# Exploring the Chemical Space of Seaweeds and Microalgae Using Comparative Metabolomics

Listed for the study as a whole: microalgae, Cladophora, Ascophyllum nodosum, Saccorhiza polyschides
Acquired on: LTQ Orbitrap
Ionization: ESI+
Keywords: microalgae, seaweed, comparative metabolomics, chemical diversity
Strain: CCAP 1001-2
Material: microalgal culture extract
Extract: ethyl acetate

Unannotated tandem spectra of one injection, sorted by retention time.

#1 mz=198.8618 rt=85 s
mz	51.9543	55.9405	55.9519	64.0311	65.8850	80.9478	82.9449	88.8858	109.0594	164.8431	194.0868
Height	36	33	28	35	28	343	999	32	31	31	32

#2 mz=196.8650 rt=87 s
mz	54.0141	55.9415	56.0464	58.8992	80.9479	82.9449	104.0083	132.0394	135.1077	138.1049	142.0230	152.8406	182.2013	182.2065
Height	48	64	54	60	539	999	53	57	59	56	52	61	51	59

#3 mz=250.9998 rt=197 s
mz	98.9842	108.1066	174.9920	201.2591	203.9814	204.0661	212.9122
Height	728	21	999	36	29	135	20

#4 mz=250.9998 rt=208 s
mz	83.0601	98.9841	118.1007	146.9447	174.9920	189.9941	204.0691	209.0587
Height	30	700	20	22	999	23	146	20

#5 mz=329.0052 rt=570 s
mz	98.9841	174.9921	176.9890	195.1225	204.0677	250.9998	252.0031	252.9967
Height	126	340	141	33	81	535	102	999

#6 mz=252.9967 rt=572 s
mz	55.9338	55.9450	66.9432	72.0136	97.0325	98.9841	174.9921	176.9891	180.7992	203.9823	204.0664	204.1504	205.1141	228.8857
Height	65	85	53	55	52	999	697	726	47	73	359	65	51	58

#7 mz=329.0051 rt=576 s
mz	98.9841	174.9921	176.9891	195.1230	204.0699	250.9998	252.0031	252.9967
Height	110	327	160	31	76	533	107	999

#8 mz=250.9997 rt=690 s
mz	58.0596	77.0702	82.0277	87.0492	98.9841	103.9371	174.9920	180.8036	192.0730	198.9137	204.0704	223.1678	229.1062
Height	25	32	27	29	774	25	999	32	33	26	193	24	28

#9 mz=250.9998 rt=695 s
mz	55.9236	55.9402	59.9566	81.0436	90.8586	98.9841	104.0218	109.9745	122.8984	142.0527	150.8082	153.0557	154.0071	174.9920	178.2080	184.2390	204.0641	211.2318
Height	23	33	21	28	24	737	25	29	21	26	24	31	31	999	26	25	173	26

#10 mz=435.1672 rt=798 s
mz	204.0713	267.0588	290.0747	294.1060	308.0312	390.1094	391.1129	391.2843
Height	31	276	83	127	123	999	136	40

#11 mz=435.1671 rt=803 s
mz	204.0699	267.0589	290.0748	294.1061	308.0312	390.1094	391.1128	391.2843
Height	28	279	79	118	123	999	136	41

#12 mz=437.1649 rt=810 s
mz	204.0730	267.0587	268.0626	269.0568	290.0756	292.0729	294.1064	295.1089	296.1041	309.0343	310.0291	390.1096	391.1126	391.2843	392.1069	393.1104
Height	56	77	49	250	24	69	23	29	122	21	105	45	339	143	999	134

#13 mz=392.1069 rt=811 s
mz	149.0240	203.9916	204.0755	267.0588	268.0624	269.0568	270.0609	290.0746	292.0727	294.0699	294.1080	294.1314	308.0311	309.0347	310.0292	329.9980	332.1299	333.1247
Height	29	22	119	294	181	999	45	31	94	32	35	24	75	89	496	22	22	58

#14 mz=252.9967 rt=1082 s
mz	98.9841	174.9920	175.9956	176.9889	204.0643
Height	999	691	49	665	95

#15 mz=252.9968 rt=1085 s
mz	98.9841	100.9887	174.9920	175.9951	176.9890	203.9811	204.0660	204.1510
Height	999	22	699	52	666	25	95	24

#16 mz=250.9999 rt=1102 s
mz	55.9564	83.0603	98.9842	174.9921	201.2542	203.9821	204.0662	206.0456
Height	20	25	759	999	37	28	121	20

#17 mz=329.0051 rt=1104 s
mz	98.9841	174.9920	176.9889	204.0707	250.9998	252.0033	252.9967
Height	104	333	155	64	565	108	999

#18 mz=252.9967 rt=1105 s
mz	55.9691	60.0740	68.8875	83.0340	83.9886	98.9842	118.1019	152.8320	174.9921	175.0779	175.9956	176.9891	201.2523	203.9822	204.0674	208.1566	246.9171
Height	35	36	45	39	42	999	38	37	665	40	58	652	68	63	278	50	44

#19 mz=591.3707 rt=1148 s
mz	204.0641	391.2843	429.2832	487.3237	488.3286	545.3649	546.3683
Height	39	50	28	178	32	999	298

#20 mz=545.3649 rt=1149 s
mz	201.2538	204.0642	204.1489	213.1097	257.0242	294.0708	329.1920	389.2986	391.2843	418.9802	429.2840	445.2774	449.1990	487.3239	488.3276	503.3189	504.3224	538.1549
Height	30	120	26	40	41	26	26	25	194	26	35	65	31	999	254	854	206	30

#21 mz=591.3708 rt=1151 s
mz	204.0641	391.2843	429.2818	487.3238	488.3273	545.3649	546.3683
Height	39	61	35	161	31	999	279

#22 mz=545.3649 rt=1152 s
mz	204.0685	213.1090	313.1968	329.1936	389.2723	391.2843	429.2809	445.2760	449.1652	472.9646	487.3234	488.3270	503.3182	504.3221
Height	122	36	28	24	33	169	38	81	46	26	999	238	830	202

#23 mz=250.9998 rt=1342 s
mz	72.0672	96.0691	98.9841	116.9769	142.9629	163.8851	174.9920	201.2453	204.0593	204.1431	228.8822	228.8906	233.0362	234.8592
Height	31	35	648	38	33	32	999	58	233	49	32	30	76	38

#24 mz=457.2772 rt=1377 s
mz	147.8465	201.2527	203.9734	204.0579	204.1432	227.1558	256.9659	294.0697	313.1620	314.1659	330.0009	361.7691	369.2243	370.2269	389.3014	391.2843	418.9933	449.1710
Height	44	59	63	254	76	43	46	89	999	116	71	43	457	98	67	339	55	84

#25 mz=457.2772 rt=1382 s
mz	165.0129	192.0629	201.2506	204.0595	231.1846	232.9363	244.1205	257.0936	280.7643	282.8321	294.0679	313.1619	314.1651	369.2245	389.3316	389.3754	391.2843	449.1605
Height	61	52	81	336	56	56	53	66	62	62	73	999	125	305	68	58	445	138

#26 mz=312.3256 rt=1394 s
mz	102.0911	106.9598	113.1056	128.1042	134.1588	156.0325	162.8453	168.1768	190.1839	204.0617	210.7555	256.9996	257.0725	257.1149	275.2573	293.9358	294.1726	312.3258
Height	251	61	66	67	66	65	59	63	64	402	67	67	71	70	80	73	80	999

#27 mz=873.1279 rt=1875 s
mz	329.9742	373.7005	389.3217	391.2857	449.1302	533.2538	534.2547	592.2668	593.2730	594.2783	793.2009	804.9639	812.1133	813.1072	814.1116	841.0952	842.6489	856.1084
Height	27	29	25	34	42	74	27	54	161	68	31	34	239	999	328	32	28	28

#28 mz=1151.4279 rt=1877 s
mz	391.2838	449.1259	811.1089	812.1109	813.1078	814.1105	870.1230	871.1302	871.5703	872.1300	872.5847	873.1278	874.1310	974.5737	1087.3300	1095.5082	1119.9037	1128.4518
Height	28	26	147	82	375	127	60	521	39	320	24	999	354	34	33	35	31	37

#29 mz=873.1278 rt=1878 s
mz	257.0519	391.2839	449.1283	533.2554	592.2657	593.2740	594.2763	646.7433	705.9550	791.2065	811.5496	812.1123	813.1071	814.1100	841.1041	845.1326	855.1222	856.1206
Height	30	51	49	64	43	161	63	29	25	28	26	264	999	339	27	39	39	42

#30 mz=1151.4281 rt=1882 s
mz	449.1207	811.1095	812.1153	813.1072	814.1110	870.1212	871.1302	871.5688	872.1287	872.5842	873.1282	874.1317	974.5901	1010.5201	1094.1670
Height	26	193	64	389	136	61	558	35	307	26	999	351	47	27	61

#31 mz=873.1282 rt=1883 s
mz	257.0149	391.2819	422.3575	449.1305	533.2547	592.2685	593.2736	594.2783	652.3944	792.2070	793.2057	812.1110	813.1071	814.1108	827.1243	855.1192
Height	32	37	22	31	68	45	171	54	21	24	41	230	999	328	26	34

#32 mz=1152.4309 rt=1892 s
mz	811.1074	812.1121	813.1074	814.1110	815.1055	871.1293	871.5745	872.1296	872.5781	873.1277	874.1303	875.1276	974.6152	1010.5532	1095.4098	1128.3541
Height	26	74	333	145	149	109	40	285	22	999	426	382	38	24	36	25

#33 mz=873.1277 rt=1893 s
mz	391.2828	449.1355	533.2534	534.2554	592.2681	593.2745	594.2764	785.0745	791.2017	792.2035	793.2001	804.9812	812.1122	813.1071	814.1108	815.1082	845.1391	855.1180
Height	23	32	45	32	36	144	62	22	28	21	38	24	226	999	411	66	23	37

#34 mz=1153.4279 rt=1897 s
mz	813.1073	814.1112	815.1066	816.1089	871.5709	872.1229	873.1281	874.1307	875.1274	876.1298	974.5726	1094.7184
Height	324	161	183	74	43	134	999	447	498	159	43	77

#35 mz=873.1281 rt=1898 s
mz	389.3080	449.1076	533.2534	592.2661	593.2728	594.2755	791.2031	793.2034	794.2068	812.1093	813.1068	814.1100	815.1069	827.1163	841.1000	855.1252
Height	20	24	56	27	141	34	24	44	21	43	999	397	67	28	25	34

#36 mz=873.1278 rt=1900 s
mz	389.2952	391.2823	449.1203	533.2538	592.2664	593.2729	594.2762	646.7280	791.2099	793.2013	804.9932	812.1115	813.1072	814.1104	815.1070	827.1281	845.1351	855.1194
Height	24	44	32	65	56	148	61	22	25	43	30	213	999	413	64	34	28	40

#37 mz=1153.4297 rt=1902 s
mz	813.1078	814.1102	815.1064	816.1105	841.0996	871.5719	872.1244	872.5731	873.1281	874.1306	875.1273	876.1293	974.5397	974.6592	1094.3346
Height	328	164	175	60	21	45	148	31	999	495	539	174	28	27	41

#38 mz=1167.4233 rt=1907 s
mz	646.7505	869.1140	870.1157	871.1132	872.1160	887.1234	888.1289	889.1227	890.1232	974.5676	1010.5574	1087.2306	1095.4092	1128.3708	1147.4086	1148.4116	1149.4082	1150.4099
Height	53	241	115	523	149	138	63	291	84	133	61	59	143	51	525	324	999	433

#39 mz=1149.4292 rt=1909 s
mz	389.3497	391.2833	449.1388	538.1254	646.7537	804.9835	811.1087	812.1113	869.1147	870.1242	871.1301	872.1331	974.5657	1010.5528	1066.6155	1095.4624	1099.6294	1128.4202
Height	29	39	33	22	22	26	353	131	29	141	999	397	87	42	23	116	28	28

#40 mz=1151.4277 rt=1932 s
mz	811.1088	812.1146	813.1069	814.1105	870.1218	871.1298	871.5673	872.1285	872.5792	873.1276	874.1312	974.5731	1010.5325	1094.0544
Height	174	84	370	137	60	555	47	294	24	999	323	44	23	55

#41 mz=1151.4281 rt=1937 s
mz	811.1097	812.1130	813.1071	814.1105	870.1230	871.1301	871.5687	872.1292	873.1277	874.1313	974.5624	1010.5525	1086.9565	1095.0293
Height	178	90	359	131	51	514	48	309	999	353	41	20	26	55

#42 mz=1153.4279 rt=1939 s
mz	813.1071	814.1107	815.1055	816.1060	871.5734	872.1227	872.5815	873.1281	874.1304	875.1274	876.1306	974.5831	1095.3132
Height	335	147	185	66	39	147	33	999	463	542	179	42	30

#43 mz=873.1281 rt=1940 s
mz	449.1306	533.2532	592.2676	593.2737	594.2769	793.2025	794.2108	812.1100	813.1071	814.1110	815.1090	841.1047	845.1335	846.1289	855.1225
Height	21	66	49	140	48	50	21	49	999	409	77	37	24	27	43

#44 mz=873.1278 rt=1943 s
mz	449.1094	533.2537	534.2560	592.2676	593.2734	594.2768	793.2065	811.1104	811.5445	812.1110	813.1069	814.1101	827.1219	841.1066	845.1300	855.1205
Height	31	57	24	51	150	55	34	31	21	233	999	351	39	25	36	33

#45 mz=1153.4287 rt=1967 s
mz	813.1071	814.1102	815.1058	816.1077	841.1102	871.5711	872.1227	873.1276	874.1301	875.1265	876.1293	974.6086	1094.2900
Height	293	159	168	49	22	51	132	999	444	504	164	40	37

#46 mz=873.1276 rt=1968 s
mz	389.3227	449.1299	533.2521	534.2597	592.2655	593.2729	594.2766	791.1964	793.2016	812.1083	813.1069	814.1107	815.1061	827.1232	845.1362	855.1206
Height	23	26	58	30	52	136	41	23	44	53	999	398	66	20	27	32

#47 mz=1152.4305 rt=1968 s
mz	811.1113	812.1144	813.1066	814.1102	815.1061	841.1041	871.1294	871.5692	872.1292	872.5755	873.1276	874.1299	875.1271	974.5729	1094.7238
Height	37	56	350	140	154	20	133	32	304	29	999	456	398	35	60

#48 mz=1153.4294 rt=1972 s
mz	813.1071	814.1100	815.1052	816.1080	871.5702	872.1234	872.5768	873.1277	874.1299	875.1268	876.1288	974.6014	974.7048	1010.5860	1095.3781
Height	330	149	191	58	44	132	27	999	480	511	161	37	20	22	26

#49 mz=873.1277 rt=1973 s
mz	294.2401	418.9433	449.1340	472.9432	533.2538	534.2570	592.2672	593.2739	594.2772	793.2038	812.1116	813.1067	814.1100	815.1060	827.1257	841.1036	845.1367	855.1197
Height	20	25	33	26	58	22	32	162	45	57	35	999	406	72	21	25	21	32

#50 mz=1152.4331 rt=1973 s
mz	449.1456	811.1092	812.1107	813.1067	814.1101	815.1068	871.1296	871.5665	872.1287	872.5820	873.1275	874.1300	875.1270	974.5737	1010.5768	1095.4624
Height	21	32	76	360	163	150	118	54	306	27	999	459	407	29	22	21

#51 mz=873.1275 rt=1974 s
mz	449.1294	533.2533	592.2654	593.2733	594.2777	779.1891	792.2095	793.2054	794.2062	804.9885	811.1042	812.1122	813.1070	814.1109	815.1032	841.1045	855.1155
Height	22	77	51	114	68	22	27	49	21	24	23	217	999	378	37	25	39

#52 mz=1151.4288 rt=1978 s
mz	813.1076	814.1115	815.1060	816.1086	871.5685	872.1245	873.1278	874.1306	875.1273	876.1295	974.5894	974.6691	1010.5381	1094.7214
Height	302	141	188	51	46	135	999	475	479	151	31	21	22	55

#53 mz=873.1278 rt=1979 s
mz	449.1138	533.2534	534.2579	592.2663	593.2734	594.2767	646.7224	785.0730	791.2052	793.2046	812.1102	813.1074	814.1114	815.1071	841.1024	845.1329	855.1161
Height	34	74	26	39	141	42	21	32	23	49	54	999	472	87	28	27	39

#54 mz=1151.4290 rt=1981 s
mz	804.9999	811.1087	812.1119	813.1067	814.1111	870.1222	871.1300	871.5699	872.1292	872.5806	873.1277	874.1310	974.5381	1093.9363
Height	20	172	72	357	131	53	500	59	293	22	999	333	41	24

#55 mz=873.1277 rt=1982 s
mz	389.3170	449.1057	533.2529	534.2529	592.2678	593.2734	594.2750	646.7054	785.0734	791.2089	793.1967	812.1133	813.1069	814.1102	827.1194	841.1017
Height	22	35	80	24	53	159	61	24	23	34	30	256	999	330	25	30

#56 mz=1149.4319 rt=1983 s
mz	329.9666	449.1220	646.7303	652.4037	804.9976	811.1089	812.1128	869.1237	870.1225	871.1296	871.5715	872.1324	974.5670	1010.5227	1090.3024	1094.3390
Height	26	30	30	22	21	362	130	28	126	999	28	337	90	40	24	85

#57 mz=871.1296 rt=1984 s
mz	294.0695	294.1254	389.3038	391.7176	408.0823	411.1389	449.0952	472.9228	533.2506	538.0778	592.2651	593.2746	646.6968	791.1998	804.9986	811.1083	812.1123	853.1337
Height	34	36	39	32	31	35	48	36	48	36	49	126	51	57	39	999	297	34

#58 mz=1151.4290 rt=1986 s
mz	449.0983	811.1090	812.1120	813.1073	814.1107	870.1216	871.1298	871.5657	872.1284	872.5850	873.1275	874.1314	974.5994	1095.1422
Height	20	152	72	342	137	57	534	41	277	28	999	341	41	62

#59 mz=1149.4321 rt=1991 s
mz	449.1014	646.7089	752.6662	794.4515	805.0042	811.1097	812.1137	870.1213	871.1302	871.5626	872.1339	974.5803	1010.4872	1087.4381	1095.5724	1120.0167	1128.5239	1129.2528
Height	45	27	23	22	25	358	135	112	999	29	327	87	39	25	84	25	43	23

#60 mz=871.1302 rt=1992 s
mz	256.9185	256.9468	256.9632	329.9541	389.3009	449.0988	449.1333	493.7037	533.2547	538.1042	573.2238	593.2744	646.7115	705.5019	791.1985	805.0049	811.1093	812.1126
Height	31	30	46	33	33	55	37	29	57	40	30	102	49	43	52	44	999	369

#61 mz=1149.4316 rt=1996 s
mz	449.1039	538.1131	805.0063	811.1096	812.1130	842.7368	870.1230	871.1307	871.5750	872.1342	974.5569	1010.4770	1093.8439	1126.7383
Height	36	22	22	361	117	22	128	999	28	313	63	48	67	41

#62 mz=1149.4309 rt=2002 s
mz	389.2899	449.1088	472.9187	577.0457	646.7269	805.0138	811.1102	812.1119	869.1169	870.1237	871.1308	871.5633	872.1333	974.5787	1010.4880	1086.9202	1090.9510	1095.0073
Height	24	39	24	24	27	37	349	149	27	140	999	25	335	87	52	29	30	102

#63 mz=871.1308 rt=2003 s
mz	231.2546	256.9173	326.0174	354.9572	389.2817	449.1234	533.2539	557.8486	593.2741	594.2828	704.5825	724.9036	791.2032	792.2133	797.0854	805.0115	811.1108	812.1138
Height	34	40	34	32	45	62	55	32	123	50	39	32	40	34	39	56	999	332

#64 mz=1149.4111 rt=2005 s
mz	449.1230	472.9714	646.7372	652.4169	805.0150	853.1058	869.1157	870.1189	871.1140	872.1155	974.5947	1010.5250	1087.1526	1091.1786	1091.2970	1095.3500	1119.7197	1128.2948
Height	51	41	42	42	45	50	629	285	999	249	162	93	57	48	70	155	67	63

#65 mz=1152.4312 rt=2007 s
mz	811.1096	812.1144	813.1083	814.1122	815.1072	871.1309	871.5696	872.1315	872.5809	873.1295	874.1320	875.1288	974.4942	974.6349	1010.5225	1087.2583	1091.4060	1095.4115
Height	37	72	346	162	162	120	39	294	22	999	470	411	30	20	24	21	20	40

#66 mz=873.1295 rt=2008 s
mz	389.2955	449.1231	533.2546	534.2560	592.2662	593.2750	594.2782	646.7314	785.0768	791.2164	792.2128	793.2060	812.1146	813.1087	814.1119	815.1049	845.1348	855.1194
Height	31	32	49	36	40	163	72	24	26	24	27	51	201	999	410	63	33	37

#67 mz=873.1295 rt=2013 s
mz	257.0431	418.9794	449.1252	533.2557	592.2685	593.2750	594.2822	791.2077	793.2088	812.1148	813.1088	814.1130	815.1122	855.1268
Height	21	20	39	67	28	161	51	27	40	225	999	390	58	24

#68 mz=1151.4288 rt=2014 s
mz	813.1094	814.1123	815.1082	816.1104	841.1064	871.5708	872.1260	872.5778	873.1304	874.1331	875.1296	876.1306	974.5983	1010.5087	1093.9818
Height	321	138	175	52	21	49	144	20	999	467	496	165	46	22	36

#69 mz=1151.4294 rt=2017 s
mz	449.1248	811.1113	812.1154	813.1093	814.1126	870.1254	871.1322	871.5670	872.1308	872.5886	873.1301	874.1336	974.5746	1010.5386	1086.3925	1086.5878	1094.6426	1127.5629
Height	28	160	70	381	142	71	506	51	309	20	999	350	59	27	24	21	102	27

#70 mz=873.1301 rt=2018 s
mz	294.1326	329.9619	449.1155	533.2552	538.1594	592.2693	593.2751	594.2793	646.7282	793.2079	794.2028	805.0212	812.1129	813.1087	814.1124	827.1246	841.1124	855.1163
Height	23	23	34	46	23	36	148	56	23	37	29	30	215	999	318	31	27	28

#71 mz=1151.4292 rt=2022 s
mz	811.1120	812.1154	813.1096	814.1132	870.1267	871.1326	871.5709	872.1310	873.1302	874.1340	974.5914	1010.5404	1095.3815	1128.3315
Height	174	68	364	135	73	585	57	305	999	333	51	26	47	34

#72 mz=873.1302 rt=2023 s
mz	329.9709	449.1279	533.2543	534.2537	592.2660	593.2756	594.2790	646.7446	710.1783	791.2072	805.0097	811.1267	812.1146	813.1094	814.1133	842.6990	845.1408	855.1193
Height	22	40	49	27	45	141	48	21	21	28	28	26	237	999	326	22	24	24

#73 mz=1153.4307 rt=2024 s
mz	813.1095	814.1130	815.1091	816.1094	871.5714	872.1259	872.5742	873.1304	874.1330	875.1296	876.1320	974.5582	1095.4642	1128.4058
Height	313	141	186	59	52	142	25	999	477	514	169	41	37	32

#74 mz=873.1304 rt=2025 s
mz	329.9647	449.1205	533.2546	592.2683	593.2750	594.2766	646.7356	793.2039	800.1030	805.0172	812.1110	813.1091	814.1129	815.1089	827.1335	845.1342	855.1190	856.1271
Height	21	34	79	54	166	42	25	54	23	22	48	999	418	74	22	26	25	22
